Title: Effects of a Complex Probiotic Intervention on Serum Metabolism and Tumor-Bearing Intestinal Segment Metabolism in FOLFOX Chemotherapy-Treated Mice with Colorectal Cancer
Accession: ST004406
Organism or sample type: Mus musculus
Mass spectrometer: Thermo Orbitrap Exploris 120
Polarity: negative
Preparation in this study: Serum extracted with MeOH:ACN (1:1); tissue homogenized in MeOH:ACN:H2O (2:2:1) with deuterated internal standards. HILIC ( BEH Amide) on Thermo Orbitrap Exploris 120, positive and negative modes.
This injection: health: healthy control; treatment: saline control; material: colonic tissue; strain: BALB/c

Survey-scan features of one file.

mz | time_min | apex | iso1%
306.998 | 2.51 | 3.2e5 | -
135.970 | 2.51 | 3.0e5 | -
288.059 | 2.51 | 2.7e5 | -
175.097 | 2.51 | 2.3e5 | -
85.029 | 2.51 | 2.3e5 | -
156.004 | 2.51 | 2.3e5 | -
299.137 | 2.51 | 2.3e5 | -
289.103 | 2.51 | 2.2e5 | -
250.972 | 2.51 | 2.1e5 | -
359.148 | 2.51 | 2.1e5 | -
131.084 | 2.51 | 2.0e5 | -
389.289 | 2.51 | 2.0e5 | -
459.057 | 2.51 | 1.9e5 | -
294.039 | 2.51 | 1.9e5 | -
180.077 | 2.51 | 1.7e5 | -
212.067 | 2.51 | 1.7e5 | -
145.014 | 2.51 | 1.6e5 | -
231.082 | 2.51 | 1.6e5 | -
429.931 | 2.51 | 1.6e5 | -
240.046 | 2.51 | 1.6e5 | -
485.090 | 2.51 | 1.5e5 | -
237.972 | 2.52 | 1.1e6 | -
293.175 | 2.52 | 1.0e6 | 17
272.098 | 2.52 | 9.7e5 | 18
372.105 | 2.52 | 9.0e5 | -
266.041 | 2.52 | 6.8e5 | 12
221.092 | 2.52 | 5.5e5 | -
285.084 | 2.52 | 5.4e5 | -
234.998 | 2.52 | 5.2e5 | -
308.054 | 2.52 | 4.2e5 | -
227.066 | 2.52 | 3.7e5 | -
275.117 | 2.52 | 3.2e5 | -
219.080 | 2.52 | 3.1e5 | -
318.111 | 2.52 | 3.0e5 | -
301.059 | 2.52 | 2.9e5 | -
205.065 | 2.52 | 2.9e5 | -
158.048 | 2.52 | 2.5e5 | -
374.084 | 2.52 | 2.5e5 | -
291.094 | 2.52 | 2.5e5 | -
150.022 | 2.52 | 2.4e5 | -
213.051 | 2.52 | 2.3e5 | -
158.082 | 2.52 | 2.2e5 | -
371.050 | 2.52 | 2.1e5 | -
370.077 | 2.52 | 2.0e5 | -
174.977 | 2.52 | 2.0e5 | -
87.045 | 2.52 | 1.8e5 | -
304.033 | 2.52 | 1.7e5 | -
325.067 | 2.52 | 1.5e5 | -
250.963 | 2.52 | 1.4e5 | -
170.079 | 2.52 | 1.4e5 | -
322.076 | 2.54 | 1.4e6 | -
321.080 | 2.54 | 3.1e5 | -
428.250 | 2.54 | 2.8e5 | -
318.027 | 2.54 | 2.7e5 | -
244.099 | 2.54 | 2.5e5 | -
234.986 | 2.54 | 2.2e5 | -
367.211 | 2.54 | 2.2e5 | -
437.212 | 2.55 | 1.2e6 | -
303.080 | 2.55 | 5.0e5 | -
300.105 | 2.55 | 4.0e5 | -
410.129 | 2.55 | 2.8e5 | -
277.216 | 2.55 | 1.7e5 | -
354.101 | 2.55 | 1.7e5 | -
439.192 | 2.56 | 6.2e5 | -
285.093 | 2.56 | 4.1e5 | -
392.118 | 2.56 | 3.8e5 | -
242.051 | 2.56 | 2.5e5 | -
481.202 | 2.56 | 2.3e5 | -
162.022 | 2.56 | 2.3e5 | -
409.144 | 2.56 | 1.5e5 | -
144.030 | 2.57 | 8.6e5 | -
103.003 | 2.57 | 7.7e5 | -
275.033 | 2.57 | 5.5e5 | -
126.019 | 2.57 | 5.2e5 | -
278.113 | 2.57 | 4.9e5 | -
102.056 | 2.57 | 2.3e5 | -
247.165 | 2.57 | 1.6e5 | -
344.134 | 2.58 | 7.1e5 | 16
385.160 | 2.58 | 6.9e5 | -
133.050 | 2.58 | 3.4e5 | -
427.170 | 2.58 | 2.8e5 | -
342.118 | 2.58 | 2.1e5 | -
280.103 | 2.58 | 2.0e5 | -
338.087 | 2.58 | 1.7e5 | -
128.071 | 2.58 | 1.7e5 | -
155.020 | 2.59 | 1.6e6 | 4
244.082 | 2.59 | 1.6e6 | 11
119.034 | 2.59 | 7.8e5 | 5
99.008 | 2.59 | 6.5e5 | -
296.226 | 2.59 | 4.4e5 | -
235.075 | 2.59 | 3.1e5 | -
113.024 | 2.59 | 3.0e5 | -
330.166 | 2.59 | 2.6e5 | 19
354.194 | 2.59 | 2.3e5 | -
421.271 | 2.59 | 2.1e5 | 25
366.201 | 2.59 | 1.9e5 | -
166.062 | 2.59 | 1.8e5 | -
313.168 | 2.59 | 1.7e5 | -
363.191 | 2.59 | 1.6e5 | -
179.055 | 2.60 | 1.8e6 | 7
188.082 | 2.60 | 1.4e6 | 10
323.217 | 2.60 | 1.2e6 | -
262.092 | 2.60 | 1.1e6 | 11
351.176 | 2.60 | 1.1e6 | 14
208.118 | 2.60 | 1.1e6 | -
253.216 | 2.60 | 1.0e6 | -
327.191 | 2.60 | 6.0e5 | 15
190.035 | 2.60 | 4.7e5 | -
548.374 | 2.60 | 4.5e5 | 26
398.264 | 2.60 | 4.3e5 | -
177.040 | 2.60 | 4.2e5 | -
367.299 | 2.60 | 4.1e5 | -
252.144 | 2.60 | 3.8e5 | -
353.192 | 2.60 | 3.6e5 | -
321.129 | 2.60 | 3.3e5 | -
352.123 | 2.60 | 3.0e5 | -
102.019 | 2.60 | 2.9e5 | -
255.119 | 2.60 | 2.7e5 | -
264.144 | 2.60 | 2.5e5 | -
174.067 | 2.60 | 2.2e5 | -
233.113 | 2.60 | 1.8e5 | -
488.353 | 2.60 | 1.5e5 | -
551.349 | 2.60 | 1.5e5 | -
281.087 | 2.60 | 1.4e5 | -
385.254 | 2.60 | 1.4e5 | -
310.149 | 2.61 | 1.9e6 | 16
296.181 | 2.61 | 1.8e6 | 11
393.186 | 2.61 | 8.2e5 | 15
308.134 | 2.61 | 6.5e5 | -
304.103 | 2.61 | 5.0e5 | -
227.139 | 2.61 | 4.9e5 | -
209.066 | 2.61 | 4.0e5 | -
331.263 | 2.61 | 3.7e5 | -
130.093 | 2.61 | 3.5e5 | -
283.163 | 2.61 | 3.4e5 | -
251.124 | 2.61 | 2.6e5 | -
304.150 | 2.61 | 2.5e5 | -
226.074 | 2.61 | 2.5e5 | -
322.113 | 2.61 | 2.4e5 | -
268.121 | 2.61 | 2.3e5 | -
198.089 | 2.61 | 2.1e5 | -
215.064 | 2.61 | 2.1e5 | -
340.160 | 2.61 | 2.0e5 | -
131.084 | 2.61 | 2.0e5 | -
619.448 | 2.61 | 1.9e5 | -
181.047 | 2.62 | 1.6e6 | 7
212.090 | 2.62 | 1.3e6 | 9
154.036 | 2.62 | 9.5e5 | -
288.075 | 2.62 | 7.7e5 | -
225.108 | 2.62 | 7.7e5 | 7
323.117 | 2.62 | 4.9e5 | -
149.045 | 2.62 | 4.9e5 | -
130.094 | 2.62 | 2.8e5 | -
221.066 | 2.62 | 1.7e5 | -
137.024 | 2.62 | 1.5e5 | -
143.034 | 2.62 | 1.4e5 | -
272.098 | 2.63 | 8.6e5 | -
139.026 | 2.63 | 7.4e5 | -
116.035 | 2.63 | 7.2e5 | -
278.087 | 2.63 | 4.4e5 | -
395.255 | 2.63 | 3.1e5 | 22
131.034 | 2.63 | 2.8e5 | -
176.056 | 2.63 | 2.5e5 | -
138.042 | 2.63 | 2.1e5 | -
185.056 | 2.63 | 1.7e5 | -
281.013 | 2.63 | 1.5e5 | -
260.077 | 2.63 | 1.5e5 | -
172.957 | 2.63 | 1.5e5 | -
229.144 | 2.65 | 5.3e5 | 13
305.016 | 2.65 | 2.1e5 | -
348.126 | 2.65 | 1.9e5 | -
228.083 | 2.66 | 8.4e5 | -
142.050 | 2.66 | 3.9e5 | -
252.062 | 2.66 | 2.3e5 | -
354.101 | 2.66 | 1.7e5 | -
301.130 | 2.66 | 1.6e5 | -
191.045 | 2.66 | 1.4e5 | -
187.108 | 2.67 | 1.2e6 | -
283.077 | 2.67 | 6.4e5 | 10
234.975 | 2.67 | 1.8e5 | -
223.019 | 2.67 | 1.6e5 | -
156.990 | 2.68 | 1.7e6 | -
219.977 | 2.68 | 8.3e5 | -
299.005 | 2.68 | 5.9e5 | -
143.991 | 2.68 | 4.6e5 | -
381.006 | 2.68 | 2.0e5 | -
487.235 | 2.68 | 2.0e5 | 28
99.006 | 2.68 | 2.0e5 | -
236.991 | 2.68 | 1.8e5 | -
301.979 | 2.68 | 1.6e5 | -
130.050 | 2.69 | 2.9e5 | -
371.135 | 2.69 | 2.8e5 | -
299.072 | 2.69 | 2.2e5 | -
267.008 | 2.69 | 1.6e5 | -
251.103 | 2.69 | 1.4e5 | -
237.087 | 2.70 | 1.2e6 | 12
244.066 | 2.70 | 1.0e6 | 6
330.122 | 2.70 | 7.6e5 | 14
272.061 | 2.70 | 6.1e5 | -
244.043 | 2.70 | 5.7e5 | -
311.163 | 2.70 | 2.4e5 | -
314.138 | 2.70 | 2.3e5 | -
217.047 | 2.70 | 2.3e5 | -
404.008 | 2.70 | 1.8e5 | -
661.274 | 2.70 | 1.5e5 | -
297.242 | 2.70 | 1.4e5 | -
230.046 | 2.71 | 1.5e6 | 7
328.106 | 2.71 | 1.5e6 | 13
306.032 | 2.71 | 1.5e6 | 8
236.004 | 2.71 | 1.4e6 | 7
233.020 | 2.71 | 8.6e5 | -
226.996 | 2.71 | 7.0e5 | 7
253.030 | 2.71 | 5.9e5 | -
372.057 | 2.71 | 5.3e5 | 24
388.033 | 2.71 | 5.0e5 | 15
246.020 | 2.71 | 4.8e5 | -
369.119 | 2.71 | 4.7e5 | -
379.084 | 2.71 | 4.2e5 | -
319.076 | 2.71 | 4.1e5 | -
227.066 | 2.71 | 3.5e5 | -
293.029 | 2.71 | 3.3e5 | 16
88.004 | 2.71 | 2.9e5 | -
395.061 | 2.71 | 2.8e5 | -
258.054 | 2.71 | 2.6e5 | -
340.070 | 2.71 | 2.6e5 | -
309.006 | 2.71 | 2.5e5 | -
284.061 | 2.71 | 2.2e5 | -
298.069 | 2.71 | 2.1e5 | -
162.939 | 2.71 | 2.0e5 | -
276.065 | 2.71 | 2.0e5 | -
477.063 | 2.71 | 1.9e5 | -
336.061 | 2.71 | 1.8e5 | -
391.008 | 2.71 | 1.7e5 | -
470.035 | 2.71 | 1.6e5 | -
448.043 | 2.71 | 1.6e5 | -
100.040 | 2.71 | 1.6e5 | -
461.087 | 2.71 | 1.5e5 | -
248.994 | 2.71 | 1.5e5 | -
314.064 | 2.71 | 1.5e5 | -
321.050 | 2.71 | 1.5e5 | -
188.035 | 2.71 | 1.5e5 | -
312.049 | 2.71 | 1.4e5 | -
211.001 | 2.72 | 1.0e6 | -
305.247 | 2.72 | 7.5e5 | -
73.029 | 2.72 | 7.5e5 | -
215.032 | 2.72 | 5.3e5 | -
259.012 | 2.72 | 4.7e5 | -
239.076 | 2.72 | 4.2e5 | -
367.104 | 2.72 | 2.8e5 | -
241.046 | 2.72 | 2.2e5 | -
343.098 | 2.72 | 1.9e5 | -
307.263 | 2.72 | 1.9e5 | -
157.025 | 2.72 | 1.7e5 | -
341.082 | 2.74 | 1.5e6 | 12
173.092 | 2.74 | 7.9e5 | -
309.111 | 2.74 | 4.3e5 | -
308.054 | 2.74 | 4.2e5 | 13
179.107 | 2.74 | 2.5e5 | -
222.951 | 2.74 | 1.6e5 | -
223.097 | 2.74 | 1.6e5 | -
275.053 | 2.74 | 1.4e5 | -
283.027 | 2.75 | 5.9e5 | 17
359.013 | 2.75 | 4.3e5 | 22
203.999 | 2.75 | 3.9e5 | -
174.992 | 2.75 | 2.4e5 | -
343.036 | 2.75 | 2.3e5 | -
235.973 | 2.75 | 1.9e5 | -
374.991 | 2.75 | 1.8e5 | -
220.995 | 2.75 | 1.4e5 | -
286.002 | 2.75 | 1.4e5 | -
302.072 | 2.76 | 1.7e6 | 8
208.984 | 2.76 | 1.2e6 | -
167.020 | 2.76 | 2.9e5 | -
203.103 | 2.77 | 8.7e5 | -
272.999 | 2.77 | 4.7e5 | -
288.973 | 2.77 | 3.1e5 | -
137.035 | 2.77 | 2.7e5 | -
351.096 | 2.77 | 2.4e5 | -
268.015 | 2.77 | 2.1e5 | -
371.050 | 2.77 | 2.0e5 | -
427.124 | 2.77 | 1.7e5 | -
79.957 | 2.78 | 7.7e5 | -
433.068 | 2.78 | 5.2e5 | -
316.033 | 2.78 | 4.3e5 | -
306.085 | 2.78 | 3.9e5 | -
387.106 | 2.78 | 3.8e5 | -
403.101 | 2.78 | 3.4e5 | -
398.079 | 2.78 | 2.3e5 | -
158.045 | 2.78 | 2.3e5 | -
298.023 | 2.78 | 2.1e5 | -
367.091 | 2.78 | 1.8e5 | -
338.011 | 2.79 | 6.7e5 | 9
326.995 | 2.79 | 2.9e5 | -
169.061 | 2.79 | 2.2e5 | -
1018.583 | 2.79 | 1.6e5 | -
1144.596 | 2.79 | 1.5e5 | -
937.099 | 2.80 | 1.7e6 | 159
1186.627 | 2.80 | 1.7e6 | 105
79.957 | 2.80 | 1.6e6 | -
1062.114 | 2.80 | 1.5e6 | 192
999.607 | 2.80 | 1.4e6 | 85
1124.621 | 2.80 | 1.3e6 | 197
125.006 | 2.80 | 1.2e6 | -
1187.127 | 2.80 | 1.0e6 | 168
374.035 | 2.80 | 9.8e5 | -
125.004 | 2.80 | 5.1e5 | -
83.231 | 2.80 | 3.7e5 | -
97.122 | 2.80 | 3.5e5 | -
503.041 | 2.80 | 2.8e5 | -
628.056 | 2.80 | 2.5e5 | -
111.013 | 2.80 | 1.8e5 | -
369.143 | 2.80 | 1.6e5 | -
383.068 | 2.80 | 1.5e5 | -
376.030 | 2.80 | 1.5e5 | -
97.233 | 2.80 | 1.4e5 | -
244.129 | 2.81 | 4.8e5 | -
227.128 | 2.81 | 3.9e5 | 22
1144.094 | 2.81 | 2.5e5 | 58
211.039 | 2.81 | 2.1e5 | -
749.579 | 2.81 | 1.6e5 | -
181.028 | 2.83 | 8.2e5 | -
1011.093 | 2.83 | 4.5e5 | 46
205.064 | 2.83 | 3.7e5 | -
166.028 | 2.83 | 2.6e5 | -
948.089 | 2.83 | 2.4e5 | -
1074.599 | 2.83 | 2.1e5 | -
1018.082 | 2.83 | 2.1e5 | -
1199.114 | 2.83 | 1.8e5 | 96
291.042 | 2.83 | 1.7e5 | -
1021.084 | 2.84 | 5.8e5 | -
1146.096 | 2.84 | 3.7e5 | -
304.069 | 2.84 | 3.5e5 | -
1023.082 | 2.84 | 2.9e5 | -
1037.058 | 2.84 | 2.8e5 | 38
885.582 | 2.84 | 1.9e5 | -
1084.591 | 2.84 | 1.7e5 | -
887.079 | 2.84 | 1.4e5 | -
771.056 | 2.85 | 9.9e5 | 25
662.016 | 2.85 | 6.8e5 | 18
896.071 | 2.85 | 6.6e5 | 32
242.051 | 2.85 | 6.1e5 | -
787.030 | 2.85 | 6.0e5 | 23
912.045 | 2.85 | 4.5e5 | 29
322.113 | 2.85 | 3.5e5 | -
187.002 | 2.85 | 2.6e5 | -
447.127 | 2.85 | 2.2e5 | -
367.104 | 2.85 | 1.8e5 | -
427.124 | 2.85 | 1.8e5 | -
364.090 | 2.86 | 1.5e6 | 14
521.033 | 2.86 | 1.5e6 | 9
411.981 | 2.86 | 1.1e6 | 9
646.045 | 2.86 | 9.6e5 | 17
537.004 | 2.86 | 9.3e5 | 14
385.221 | 2.86 | 6.2e5 | -
320.061 | 2.86 | 4.8e5 | -
227.960 | 2.86 | 3.1e5 | -
302.051 | 2.86 | 2.9e5 | -
793.036 | 2.86 | 2.4e5 | -
934.024 | 2.86 | 1.9e5 | -
472.235 | 2.86 | 1.8e5 | -
329.247 | 2.86 | 1.8e5 | -
918.049 | 2.86 | 1.8e5 | -
128.040 | 2.86 | 1.5e5 | -
396.004 | 2.87 | 1.5e6 | 20
301.201 | 2.87 | 1.3e6 | 14
327.232 | 2.87 | 9.4e5 | 25
331.011 | 2.87 | 8.5e5 | 19
346.989 | 2.87 | 6.8e5 | -
558.980 | 2.87 | 5.2e5 | 13
258.082 | 2.87 | 4.9e5 | -
275.031 | 2.87 | 3.9e5 | -
274.060 | 2.87 | 3.5e5 | -
809.009 | 2.87 | 3.4e5 | 27
683.995 | 2.87 | 2.9e5 | -
323.076 | 2.87 | 2.6e5 | -
618.143 | 2.87 | 2.5e5 | -
543.011 | 2.87 | 2.3e5 | -
198.074 | 2.87 | 2.2e5 | -
400.032 | 2.87 | 2.0e5 | -
668.023 | 2.87 | 2.0e5 | -
574.954 | 2.87 | 1.9e5 | -
291.004 | 2.87 | 1.6e5 | -
743.158 | 2.87 | 1.4e5 | -
217.082 | 2.88 | 1.3e6 | -
209.948 | 2.88 | 4.8e5 | -
475.122 | 2.88 | 3.4e5 | -
543.001 | 2.88 | 3.1e5 | 30
267.145 | 2.88 | 2.9e5 | -
428.990 | 2.88 | 2.9e5 | -
493.983 | 2.88 | 2.7e5 | -
478.007 | 2.88 | 2.3e5 | -
705.974 | 2.88 | 1.5e5 | -
281.995 | 2.89 | 1.1e6 | 7
368.115 | 2.89 | 1.0e6 | 12
266.018 | 2.89 | 1.0e6 | 17
206.010 | 2.89 | 6.1e5 | -
417.999 | 2.89 | 4.9e5 | -
350.108 | 2.89 | 4.8e5 | 35
333.986 | 2.89 | 4.4e5 | 18
433.973 | 2.89 | 3.9e5 | -
